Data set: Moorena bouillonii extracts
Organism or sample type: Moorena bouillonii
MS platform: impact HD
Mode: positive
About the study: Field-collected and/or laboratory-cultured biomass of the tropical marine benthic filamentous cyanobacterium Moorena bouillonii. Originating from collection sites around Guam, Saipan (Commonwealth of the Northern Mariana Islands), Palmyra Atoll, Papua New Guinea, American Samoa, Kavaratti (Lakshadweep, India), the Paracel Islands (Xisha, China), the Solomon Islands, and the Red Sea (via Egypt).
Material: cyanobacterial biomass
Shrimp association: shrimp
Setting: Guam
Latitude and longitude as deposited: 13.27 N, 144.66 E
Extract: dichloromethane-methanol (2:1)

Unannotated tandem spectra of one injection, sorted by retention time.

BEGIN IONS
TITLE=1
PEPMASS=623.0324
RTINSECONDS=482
299.1831 280
313.1998 154
327.2542 124
331.9457 93
393.9626 210
413.9694 110
415.9653 117
455.9793 182
475.9898 228
477.9853 356
540.0033 893
541.0063 141
558.0151 327
623.0310 999
END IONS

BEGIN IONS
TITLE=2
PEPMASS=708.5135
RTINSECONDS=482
439.1964 200
495.2613 672
496.2671 246
551.3259 999
552.3274 417
553.3316 85
607.3883 867
608.3950 452
609.3940 75
663.4552 697
664.4583 409
705.6273 84
706.3599 188
706.5751 97
END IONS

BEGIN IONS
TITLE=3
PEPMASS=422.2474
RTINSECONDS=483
100.0822 96
114.1008 999
115.1065 78
161.1119 54
237.0939 58
251.1120 62
294.0590 66
403.2020 53
419.2757 84
422.2467 321
END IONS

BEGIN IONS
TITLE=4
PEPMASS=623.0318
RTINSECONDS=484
299.1842 389
313.1999 183
327.2526 141
331.9433 119
393.9639 251
413.9713 130
415.9665 138
455.9822 190
475.9894 215
477.9833 384
540.0040 954
541.0087 109
558.0153 331
623.0314 999
END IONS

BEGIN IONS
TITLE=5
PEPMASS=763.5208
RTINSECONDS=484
97.0479 64
101.0418 999
102.0467 72
102.0974 40
404.3080 58
405.3084 44
625.4797 166
626.4837 121
627.4795 42
760.5903 65
760.7760 76
761.5177 46
761.5949 43
763.5176 51
END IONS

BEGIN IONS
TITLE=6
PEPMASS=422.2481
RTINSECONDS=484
100.0818 50
101.0875 48
114.1006 999
121.0392 48
123.0157 56
160.1113 114
166.1051 47
181.0601 44
422.2475 184
END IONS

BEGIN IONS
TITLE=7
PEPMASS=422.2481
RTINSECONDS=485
100.0820 65
114.1000 999
160.1151 66
179.0423 55
186.0855 42
308.1312 46
419.2733 94
422.2434 180
END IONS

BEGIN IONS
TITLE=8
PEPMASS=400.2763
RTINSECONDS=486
364.3131 54
400.2746 999
END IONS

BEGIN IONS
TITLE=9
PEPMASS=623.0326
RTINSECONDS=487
299.1856 98
331.9420 93
351.9532 73
393.9654 174
413.9718 139
415.9673 114
455.9840 184
475.9885 184
477.9858 346
540.0045 831
541.0051 93
558.0145 275
590.4129 95
623.0312 999
END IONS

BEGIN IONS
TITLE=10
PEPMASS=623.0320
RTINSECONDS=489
299.1836 104
331.9414 85
351.9516 61
393.9646 169
413.9716 131
415.9662 100
455.9822 169
475.9902 204
477.9845 285
540.0040 832
541.0074 107
558.0149 241
590.4125 62
623.0327 999
END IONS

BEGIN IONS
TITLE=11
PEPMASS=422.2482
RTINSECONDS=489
100.0830 84
114.1004 999
115.1034 106
121.0368 49
123.0155 65
184.1120 48
251.0728 55
347.2461 51
422.2450 221
END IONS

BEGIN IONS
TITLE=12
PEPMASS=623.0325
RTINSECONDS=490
299.1836 101
331.9437 110
393.9641 231
413.9681 112
415.9661 115
455.9820 199
475.9913 209
477.9844 337
540.0045 909
541.0060 117
558.0148 234
559.0195 77
590.4168 81
623.0314 999
END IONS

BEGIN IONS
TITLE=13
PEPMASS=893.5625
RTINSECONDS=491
539.2385 999
540.2437 300
541.2458 83
583.2383 36
610.2727 24
614.2494 51
615.2579 205
616.2641 50
617.2622 42
893.5610 294
END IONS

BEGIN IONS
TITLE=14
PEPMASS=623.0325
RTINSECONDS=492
299.1837 171
331.9431 105
351.9514 70
353.9444 55
393.9641 196
413.9698 103
415.9648 136
455.9833 145
475.9887 209
477.9848 317
540.0038 869
541.0100 90
558.0169 268
623.0307 999
END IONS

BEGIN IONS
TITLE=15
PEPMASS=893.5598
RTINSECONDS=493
539.2401 999
540.2444 396
541.2427 64
583.2359 27
611.2886 22
614.2504 42
615.2559 246
616.2590 150
617.2762 21
890.5916 28
893.5587 344
END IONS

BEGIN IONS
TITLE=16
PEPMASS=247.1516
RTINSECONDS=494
107.0329 102
124.0606 999
125.0638 76
148.0638 225
149.0636 27
165.0905 56
END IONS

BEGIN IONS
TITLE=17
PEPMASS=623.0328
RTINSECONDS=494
299.1830 81
331.9439 77
351.9474 65
393.9628 206
413.9735 86
415.9657 155
455.9833 150
457.9821 57
475.9906 205
477.9859 357
540.0039 872
541.0084 117
558.0139 305
623.0322 999
END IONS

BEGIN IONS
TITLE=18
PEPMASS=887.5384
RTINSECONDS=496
459.2185 48
531.2374 81
539.2434 236
573.2844 421
574.2885 186
591.2621 167
601.2811 78
608.2695 52
609.2728 246
610.2767 100
633.3072 810
634.3106 381
635.3140 46
887.5374 999
END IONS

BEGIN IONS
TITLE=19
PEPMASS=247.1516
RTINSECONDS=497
83.0283 31
107.0324 66
123.0511 36
124.0611 999
125.0630 39
148.0642 204
149.0650 26
165.0933 127
189.0907 45
END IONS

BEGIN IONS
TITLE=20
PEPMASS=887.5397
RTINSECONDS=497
459.2113 27
531.2321 82
539.2399 192
573.2827 304
574.2903 103
575.2933 46
591.2538 65
601.2869 73
608.2546 32
609.2599 58
633.3080 603
634.3085 291
635.3168 67
887.5368 999
END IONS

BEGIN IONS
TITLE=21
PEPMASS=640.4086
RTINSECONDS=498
237.0889 31
311.2843 29
386.2799 22
568.4500 39
604.4307 999
605.4330 324
606.4317 344
607.4303 98
637.4581 23
637.5252 45
637.5586 46
638.4883 26
638.5381 71
640.4076 439
END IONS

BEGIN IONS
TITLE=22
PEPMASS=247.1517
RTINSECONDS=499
107.0315 59
108.0275 26
124.0605 999
125.0638 108
148.0634 270
165.0926 121
END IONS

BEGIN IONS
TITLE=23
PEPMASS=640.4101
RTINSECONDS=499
562.4189 44
568.4480 23
604.4298 999
605.4331 506
606.4319 400
607.4282 103
608.4246 26
637.5387 46
638.5305 28
638.5716 41
640.4092 495
END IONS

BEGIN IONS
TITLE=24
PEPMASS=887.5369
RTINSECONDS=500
539.2417 213
560.2400 35
573.2869 518
574.2899 212
575.3011 39
591.2594 108
601.2768 72
602.2790 42
609.2705 43
633.3077 999
634.3090 492
635.3112 99
655.2927 35
887.5368 975
END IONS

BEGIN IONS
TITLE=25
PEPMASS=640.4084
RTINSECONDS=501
283.2532 32
562.4183 31
568.4515 62
604.4310 999
605.4357 434
606.4282 336
607.4265 97
608.4302 22
637.5342 51
638.5300 35
640.4077 367
END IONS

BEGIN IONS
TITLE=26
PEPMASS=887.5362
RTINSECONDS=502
531.2368 62
539.2408 176
559.2339 29
573.2849 388
574.2868 216
575.2914 35
591.2613 84
592.2545 37
601.2848 103
609.2705 31
633.3090 999
634.3127 504
635.3135 56
887.5378 822
END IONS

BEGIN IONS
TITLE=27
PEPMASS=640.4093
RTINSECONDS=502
283.2498 37
562.4126 27
568.4631 33
569.4523 21
604.4318 999
605.4337 432
606.4299 358
607.4324 115
637.5933 21
638.5156 34
638.5901 42
640.4052 484
END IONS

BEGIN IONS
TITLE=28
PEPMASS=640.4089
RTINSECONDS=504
568.4628 33
604.4312 999
605.4328 397
606.4304 295
607.4324 109
638.5386 58
638.5849 36
640.4078 503
END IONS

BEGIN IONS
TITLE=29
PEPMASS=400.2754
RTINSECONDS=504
399.2679 89
399.3014 177
400.2753 999
END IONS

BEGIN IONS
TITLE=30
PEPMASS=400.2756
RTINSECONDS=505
90.9490 69
398.2294 48
400.2758 999
END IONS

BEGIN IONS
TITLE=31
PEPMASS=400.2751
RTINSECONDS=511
399.2691 48
399.3027 201
400.2752 999
END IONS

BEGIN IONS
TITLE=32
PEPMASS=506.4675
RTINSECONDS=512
221.1025 27
277.1267 30
434.3715 127
435.3794 35
437.1936 41
503.5014 30
504.4408 57
504.5068 35
506.4691 999
END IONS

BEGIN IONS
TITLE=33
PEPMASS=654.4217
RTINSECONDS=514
105.0430 33
327.2166 59
618.4455 999
619.4515 507
620.4460 409
621.4460 120
651.5334 74
652.3367 34
652.5142 33
652.5911 49
654.4221 506
END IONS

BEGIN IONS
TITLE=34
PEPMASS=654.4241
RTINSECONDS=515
327.2199 39
341.2319 32
575.4738 39
576.4354 40
582.4731 52
618.4465 999
619.4512 361
620.4470 360
621.4495 124
651.5680 65
652.4971 58
652.5525 38
652.5945 70
654.4233 369
END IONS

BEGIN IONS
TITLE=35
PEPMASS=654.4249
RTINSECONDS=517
90.9462 40
137.0320 32
265.0915 34
327.2137 58
341.2364 37
618.4460 999
619.4537 432
620.4448 309
621.4497 152
651.5034 33
651.5942 45
652.4967 31
652.5873 71
654.4244 619
END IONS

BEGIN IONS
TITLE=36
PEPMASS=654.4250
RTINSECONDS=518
90.9431 35
237.0951 37
323.1364 37
327.2166 50
341.2296 37
582.4738 36
618.4489 999
619.4503 425
620.4473 415
621.4578 75
651.3246 37
652.5696 38
652.6346 40
654.4270 453
END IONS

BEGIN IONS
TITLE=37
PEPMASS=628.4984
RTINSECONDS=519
237.0930 104
301.1993 999
302.2032 204
315.2177 599
316.2198 152
327.2517 507
328.2585 196
335.2410 92
356.0622 92
371.2441 316
372.2503 135
626.3120 125
626.5052 184
628.4952 852
END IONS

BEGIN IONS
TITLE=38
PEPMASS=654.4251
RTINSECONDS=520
195.0789 24
327.2177 86
341.2377 48
582.4683 63
618.4461 999
619.4490 481
620.4467 380
621.4510 157
622.4511 28
651.5193 38
651.5948 42
652.5623 47
654.4244 451
END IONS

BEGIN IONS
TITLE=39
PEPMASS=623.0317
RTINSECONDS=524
309.9436 64
331.9424 121
351.9541 70
393.9654 204
413.9706 101
415.9659 100
455.9814 171
475.9917 190
477.9869 337
540.0038 837
541.0048 124
558.0142 291
620.5386 61
623.0317 999
END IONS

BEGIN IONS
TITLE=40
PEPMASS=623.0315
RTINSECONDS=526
269.9275 70
289.9288 73
331.9449 134
393.9637 207
413.9700 87
415.9665 165
455.9830 189
475.9916 155
477.9851 326
540.0037 920
541.0074 101
558.0133 251
620.5477 70
623.0303 999
END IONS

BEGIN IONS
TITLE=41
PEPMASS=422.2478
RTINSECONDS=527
114.0999 999
115.1034 101
123.0177 73
193.0615 70
237.0940 77
419.2357 46
420.3035 55
422.2513 155
END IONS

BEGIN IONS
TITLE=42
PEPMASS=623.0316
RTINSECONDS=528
289.9310 85
331.9445 102
351.9504 96
393.9619 184
413.9730 118
415.9627 134
455.9813 166
457.9833 74
475.9884 266
477.9860 292
540.0043 894
541.0085 101
558.0165 314
623.0319 999
END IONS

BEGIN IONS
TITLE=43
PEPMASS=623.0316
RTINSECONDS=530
331.9439 99
351.9512 83
393.9622 172
413.9731 127
415.9679 167
455.9857 145
475.9899 166
477.9863 370
478.9792 59
540.0045 925
541.0089 93
558.0148 271
620.5407 64
623.0320 999
END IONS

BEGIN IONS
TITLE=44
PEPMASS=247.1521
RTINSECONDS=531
83.0286 44
107.0331 112
124.0610 999
125.0634 51
148.0627 256
149.0663 49
165.0943 76
189.0995 34
END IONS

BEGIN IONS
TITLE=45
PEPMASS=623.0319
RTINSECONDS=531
289.9325 73
331.9424 97
393.9622 224
413.9692 143
415.9633 166
455.9852 165
457.9799 66
475.9890 261
477.9857 350
540.0034 964
541.0023 107
558.0145 287
620.5444 90
623.0308 999
END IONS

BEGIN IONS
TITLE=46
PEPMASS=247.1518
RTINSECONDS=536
83.0277 58
107.0316 87
124.0606 999
125.0650 77
148.0642 218
149.0566 30
165.0933 120
END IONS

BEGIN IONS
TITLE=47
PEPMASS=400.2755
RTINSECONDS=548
90.9451 128
158.9434 56
196.9801 55
364.3130 67
400.2755 999
END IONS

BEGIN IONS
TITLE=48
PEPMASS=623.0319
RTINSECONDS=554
289.9306 62
331.9435 134
351.9514 74
393.9643 254
413.9699 137
415.9679 128
455.9842 177
457.9778 61
475.9904 199
477.9846 336
540.0043 821
541.0051 95
558.0159 276
623.0314 999
END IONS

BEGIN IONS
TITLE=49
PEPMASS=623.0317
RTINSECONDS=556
289.9308 80
331.9442 115
351.9510 87
393.9652 206
413.9708 144
415.9669 122
455.9828 205
457.9788 64
475.9906 169
477.9860 341
540.0037 909
541.0088 103
558.0161 285
623.0314 999
END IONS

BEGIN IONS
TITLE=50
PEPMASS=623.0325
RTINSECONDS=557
289.9308 66
331.9431 110
351.9504 94
393.9637 208
413.9717 152
415.9666 112
455.9829 186
457.9796 68
475.9904 217
477.9853 310
540.0043 888
541.0070 102
558.0144 314
623.0321 999
END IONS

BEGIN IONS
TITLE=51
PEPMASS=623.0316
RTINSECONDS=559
289.9320 59
331.9431 111
351.9510 83
393.9635 203
413.9706 133
415.9662 126
455.9821 219
457.9788 57
475.9882 215
477.9853 379
540.0040 878
541.0057 92
558.0150 277
623.0314 999
END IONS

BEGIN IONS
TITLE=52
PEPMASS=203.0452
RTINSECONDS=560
91.0249 63
114.9205 102
122.0449 61
135.9942 58
148.0611 67
159.0689 69
161.0838 69
163.0131 109
164.0179 93
170.0610 58
188.0214 300
190.0103 53
203.0460 999
END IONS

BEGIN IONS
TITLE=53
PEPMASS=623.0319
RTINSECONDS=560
289.9307 64
331.9439 140
351.9520 81
393.9635 206
413.9701 156
415.9659 141
455.9827 200
457.9798 64
475.9900 221
477.9858 372
540.0037 916
541.0048 93
558.0145 290
623.0316 999
END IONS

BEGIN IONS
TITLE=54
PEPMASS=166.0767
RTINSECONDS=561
83.0283 127
84.0134 47
107.0322 50
123.0642 45
124.0607 999
125.0636 98
137.0678 34
148.0643 113
166.0754 55
END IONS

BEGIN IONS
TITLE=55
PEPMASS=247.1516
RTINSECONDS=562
83.0301 34
107.0322 88
124.0607 999
125.0637 71
148.0633 210
165.0917 106
END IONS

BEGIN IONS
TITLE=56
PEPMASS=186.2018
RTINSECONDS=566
72.0459 58
74.0638 114
184.0951 55
186.2016 999
END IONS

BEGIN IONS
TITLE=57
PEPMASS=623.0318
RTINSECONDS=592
289.9315 62
331.9438 105
351.9511 72
393.9638 198
413.9702 131
415.9660 129
455.9830 169
457.9794 55
475.9899 200
477.9855 348
540.0041 875
541.0070 105
558.0142 295
623.0316 999
END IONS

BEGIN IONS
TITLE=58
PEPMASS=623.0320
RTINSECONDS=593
289.9308 61
331.9444 110
351.9511 80
393.9640 200
413.9706 127
415.9662 121
455.9826 187
457.9791 55
475.9900 207
477.9851 340
540.0040 886
541.0070 103
558.0157 285
623.0314 999
END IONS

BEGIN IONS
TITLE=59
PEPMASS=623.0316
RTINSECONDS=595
289.9312 68
331.9438 114
351.9513 87
393.9638 219
413.9704 132
415.9663 129
455.9830 178
457.9787 53
475.9892 223
477.9857 366
540.0040 941
541.0067 104
558.0154 307
623.0315 999
END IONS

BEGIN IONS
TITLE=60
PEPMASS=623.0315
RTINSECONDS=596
289.9318 63
331.9443 122
351.9522 93
393.9638 212
413.9706 135
415.9666 137
455.9825 180
457.9782 59
475.9897 207
477.9852 353
540.0039 903
541.0070 101
558.0151 304
623.0312 999
END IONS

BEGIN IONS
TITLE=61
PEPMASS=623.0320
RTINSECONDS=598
289.9308 63
331.9434 105
351.9508 74
393.9633 217
413.9699 131
415.9666 127
455.9826 176
457.9797 59
475.9898 211
477.9857 340
540.0038 912
541.0070 111
558.0156 298
623.0316 999
END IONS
